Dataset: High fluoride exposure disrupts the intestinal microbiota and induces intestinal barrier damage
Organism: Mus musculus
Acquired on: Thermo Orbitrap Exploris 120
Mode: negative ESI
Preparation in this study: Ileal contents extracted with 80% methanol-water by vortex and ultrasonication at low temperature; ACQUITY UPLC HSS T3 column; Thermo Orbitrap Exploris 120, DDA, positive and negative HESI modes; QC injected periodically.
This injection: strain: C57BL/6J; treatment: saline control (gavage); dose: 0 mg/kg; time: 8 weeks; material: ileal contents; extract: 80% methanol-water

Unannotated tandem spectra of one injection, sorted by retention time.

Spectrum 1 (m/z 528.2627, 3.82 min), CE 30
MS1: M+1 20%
528.0536,6
528.0942,6
528.2617,1000
528.4293,6
528.4714,8

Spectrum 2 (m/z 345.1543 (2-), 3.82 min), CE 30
75.0087,365
85.0294,283
95.0133,24
113.0242,220
129.0185,28
157.0138,42
314.6440,36
335.6501,45
345.1552,814
482.2582,23
496.2721,44
514.2832,1000
515.2866,315
516.2844,68
542.2781,58
614.2993,349
615.3005,120
616.2993,38

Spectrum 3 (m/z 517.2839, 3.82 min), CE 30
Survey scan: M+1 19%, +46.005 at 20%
57.4774,31
96.9601,8
517.2863,1000

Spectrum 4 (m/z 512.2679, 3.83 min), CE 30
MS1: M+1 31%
56.9195,42
512.2661,1000

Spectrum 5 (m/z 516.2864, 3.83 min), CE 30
515.2866,121
516.0794,6
516.2840,1000
516.4883,7

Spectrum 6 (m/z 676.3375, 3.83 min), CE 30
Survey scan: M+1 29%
640.1465,7
641.1385,8
676.3344,1000

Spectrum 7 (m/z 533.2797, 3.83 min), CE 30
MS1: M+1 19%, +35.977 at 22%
124.0071,6
126.0034,9
168.0137,8
533.2804,1000

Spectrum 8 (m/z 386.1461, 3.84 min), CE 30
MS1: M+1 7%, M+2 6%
80.9650,129
134.0973,83
135.1007,54
258.1684,35
259.1810,271
260.1840,1000
386.1460,359

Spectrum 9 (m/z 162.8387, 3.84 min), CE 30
73.0295,6
91.0552,71
119.0501,11
144.9330,6
162.8388,1000

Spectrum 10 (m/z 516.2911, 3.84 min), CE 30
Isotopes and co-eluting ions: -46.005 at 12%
515.2860,122
516.0781,6
516.2834,1000
516.4880,6

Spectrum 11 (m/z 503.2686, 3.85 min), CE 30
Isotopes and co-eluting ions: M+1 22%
55.9157,19
55.9200,35
96.9602,11
503.2748,1000

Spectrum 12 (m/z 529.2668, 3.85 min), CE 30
58.9207,1000
124.0067,27
166.0179,34
529.2670,632

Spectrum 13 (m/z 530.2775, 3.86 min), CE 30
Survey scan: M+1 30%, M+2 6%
58.9209,43
530.2776,1000

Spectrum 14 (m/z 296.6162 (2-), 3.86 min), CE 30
80.9650,5
96.9599,35
296.6161,1000
496.2728,34
497.2788,8

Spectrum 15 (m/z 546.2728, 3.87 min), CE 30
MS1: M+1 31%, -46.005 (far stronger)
80.9651,9
96.9601,6
122.9756,9
154.0620,10
546.2720,1000

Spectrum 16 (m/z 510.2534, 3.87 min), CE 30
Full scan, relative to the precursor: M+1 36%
56.6957,42
152.9959,6
510.2513,1000

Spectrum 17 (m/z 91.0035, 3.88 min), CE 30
44.9981,1000

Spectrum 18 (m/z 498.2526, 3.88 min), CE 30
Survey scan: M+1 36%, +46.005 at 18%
271.0974,5
434.1853,7
498.2509,1000

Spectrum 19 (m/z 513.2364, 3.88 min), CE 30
56.9197,559
57.0272,135
57.0312,1000
113.0243,349
175.0251,148
336.1928,120
337.2012,733

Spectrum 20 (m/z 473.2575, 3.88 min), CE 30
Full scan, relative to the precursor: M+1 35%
52.5851,41
80.9652,7
473.2570,1000

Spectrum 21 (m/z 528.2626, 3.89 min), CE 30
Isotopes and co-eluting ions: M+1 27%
528.0541,7
528.0946,7
528.2618,1000
528.4725,8

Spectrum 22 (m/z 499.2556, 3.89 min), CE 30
271.0967,5
499.2539,1000

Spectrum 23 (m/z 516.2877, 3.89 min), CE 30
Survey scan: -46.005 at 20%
57.3661,29
516.2834,1000

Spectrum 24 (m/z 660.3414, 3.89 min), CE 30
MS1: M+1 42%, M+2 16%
73.3726,44
660.3393,1000

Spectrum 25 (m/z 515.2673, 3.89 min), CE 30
124.0074,1000

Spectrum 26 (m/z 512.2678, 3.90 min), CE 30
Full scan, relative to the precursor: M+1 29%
56.9197,42
512.2672,1000

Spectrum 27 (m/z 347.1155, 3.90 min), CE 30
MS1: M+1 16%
79.9573,14
80.9651,309
99.0454,7
124.0074,35
155.0712,51
188.8243,7
203.1424,11
221.1543,108
237.1482,20
248.0735,8
265.1435,76
347.1161,1000

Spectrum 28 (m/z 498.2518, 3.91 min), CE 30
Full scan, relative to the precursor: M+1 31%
61.9883,546
80.9654,545
87.9742,526
96.9597,1000
125.0697,588

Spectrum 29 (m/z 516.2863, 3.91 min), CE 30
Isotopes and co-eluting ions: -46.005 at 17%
515.2862,105
516.0778,6
516.2835,1000
516.4879,7

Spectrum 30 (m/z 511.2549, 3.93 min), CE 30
56.9197,28
218.1185,7
511.2548,1000

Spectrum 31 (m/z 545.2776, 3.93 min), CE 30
80.9651,12
96.9600,19
127.8703,11
463.3032,17
527.2614,7
545.2781,1000

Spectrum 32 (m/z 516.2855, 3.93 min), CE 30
79.9574,5
80.9652,7
96.9599,11
516.2856,1000

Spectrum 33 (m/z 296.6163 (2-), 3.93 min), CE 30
80.9650,5
96.9600,38
296.6161,1000
496.2732,30
497.2760,11

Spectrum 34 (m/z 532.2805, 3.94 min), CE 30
59.0324,10
122.9757,5
145.0971,6
532.2783,1000

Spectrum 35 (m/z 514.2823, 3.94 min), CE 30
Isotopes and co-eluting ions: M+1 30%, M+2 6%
514.0807,7
514.1255,5
514.2820,1000
514.4427,6
514.4834,8

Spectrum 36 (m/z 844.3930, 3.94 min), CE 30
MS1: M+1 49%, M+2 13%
514.2827,1000
515.2861,49

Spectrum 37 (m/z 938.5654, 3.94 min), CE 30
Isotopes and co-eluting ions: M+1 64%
514.2827,1000
515.2864,70

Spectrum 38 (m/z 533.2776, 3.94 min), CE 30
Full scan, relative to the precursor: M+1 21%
145.0980,62
533.2757,1000

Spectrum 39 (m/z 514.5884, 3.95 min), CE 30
514.0806,6
514.1260,5
514.2827,1000
514.4826,8

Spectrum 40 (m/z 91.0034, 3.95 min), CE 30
44.9981,1000

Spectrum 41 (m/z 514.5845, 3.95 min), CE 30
57.1436,1000

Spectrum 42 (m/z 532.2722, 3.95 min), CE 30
59.0325,9
122.9755,9
124.9710,6
532.2777,1000

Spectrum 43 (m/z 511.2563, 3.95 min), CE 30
56.9157,12
56.9196,90
511.2551,1000

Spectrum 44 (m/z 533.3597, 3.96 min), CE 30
145.0981,125
533.3614,1000

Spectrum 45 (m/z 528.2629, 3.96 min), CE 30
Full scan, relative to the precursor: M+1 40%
528.0521,6
528.0938,5
528.2617,1000
528.4292,6
528.4711,8

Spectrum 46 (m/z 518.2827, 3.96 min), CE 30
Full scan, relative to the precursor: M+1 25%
517.2866,282
518.0806,5
518.2867,1000
518.4906,6

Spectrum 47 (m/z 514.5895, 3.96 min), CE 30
57.1436,1000

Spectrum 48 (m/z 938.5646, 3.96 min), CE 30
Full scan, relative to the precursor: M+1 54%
514.2830,1000
515.2863,586
516.2845,46

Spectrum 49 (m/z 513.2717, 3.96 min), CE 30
56.9197,33
57.0312,37
513.2711,1000

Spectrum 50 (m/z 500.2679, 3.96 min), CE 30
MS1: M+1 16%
122.9754,8
500.2664,1000

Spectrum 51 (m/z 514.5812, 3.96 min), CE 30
57.1436,1000

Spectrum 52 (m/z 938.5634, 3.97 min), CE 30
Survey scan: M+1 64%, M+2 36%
514.2829,1000
515.2868,84

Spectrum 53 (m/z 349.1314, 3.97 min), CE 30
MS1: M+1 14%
80.9651,1000
81.9644,39
82.9608,40
223.1703,115
224.1731,319
250.1528,21
267.1603,68
268.1632,368
271.0565,26
349.1323,376

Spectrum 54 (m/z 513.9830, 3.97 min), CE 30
513.2763,6
514.0798,7
514.2828,1000
514.4825,8

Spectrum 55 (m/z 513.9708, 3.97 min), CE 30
513.2731,6
514.0804,6
514.2825,1000
514.4429,7

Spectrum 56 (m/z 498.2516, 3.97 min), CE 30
497.2980,6
498.2494,1000
498.4380,9
498.4888,6

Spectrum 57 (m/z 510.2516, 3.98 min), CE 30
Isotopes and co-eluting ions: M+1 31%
56.6957,43
510.2510,1000

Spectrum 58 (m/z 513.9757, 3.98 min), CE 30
57.1436,1000

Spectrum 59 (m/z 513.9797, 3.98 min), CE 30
57.1436,1000

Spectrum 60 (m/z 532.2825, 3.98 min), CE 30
59.0324,9
122.9755,15
124.9715,9
532.2786,1000

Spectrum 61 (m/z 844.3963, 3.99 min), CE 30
514.2830,1000
515.2864,56

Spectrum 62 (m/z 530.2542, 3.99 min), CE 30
58.9209,1000
122.9755,564

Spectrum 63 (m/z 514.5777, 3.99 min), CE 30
514.0801,7
514.2825,1000
514.4429,7
514.4847,8

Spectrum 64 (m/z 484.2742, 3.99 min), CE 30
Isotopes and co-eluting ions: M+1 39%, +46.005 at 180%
484.0874,6
484.1253,6
484.2717,1000
484.4568,7

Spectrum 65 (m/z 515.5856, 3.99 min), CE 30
514.2846,12
515.0834,7
515.1249,6
515.2861,1000
515.4434,6
515.4872,6

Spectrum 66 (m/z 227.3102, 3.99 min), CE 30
79.9572,826
80.9654,896
181.0711,400
188.0320,1000

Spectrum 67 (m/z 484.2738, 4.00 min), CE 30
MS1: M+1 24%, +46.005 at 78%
53.9170,28
53.9205,216
79.9575,9
80.9652,11
96.9600,11
110.0945,6
275.7865,7
349.8476,6
403.2478,9
439.2687,13
484.2731,1000

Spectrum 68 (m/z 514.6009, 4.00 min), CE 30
514.0810,6
514.2825,1000
514.4429,6
514.4837,7

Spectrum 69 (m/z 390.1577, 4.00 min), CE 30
124.0071,1000
346.1682,157
390.1572,769

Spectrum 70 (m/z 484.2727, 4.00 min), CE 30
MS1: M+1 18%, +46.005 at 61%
484.0885,7
484.1250,6
484.2721,1000
484.4147,6
484.4570,7

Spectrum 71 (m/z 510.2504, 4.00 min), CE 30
510.0504,6
510.2512,1000
510.4066,6
510.4516,6

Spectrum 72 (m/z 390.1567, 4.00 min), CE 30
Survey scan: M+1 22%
124.0071,1000
346.1684,133
390.1571,792

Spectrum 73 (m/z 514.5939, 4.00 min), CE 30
57.1436,1000

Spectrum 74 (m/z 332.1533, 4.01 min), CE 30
80.9651,13
332.1524,1000
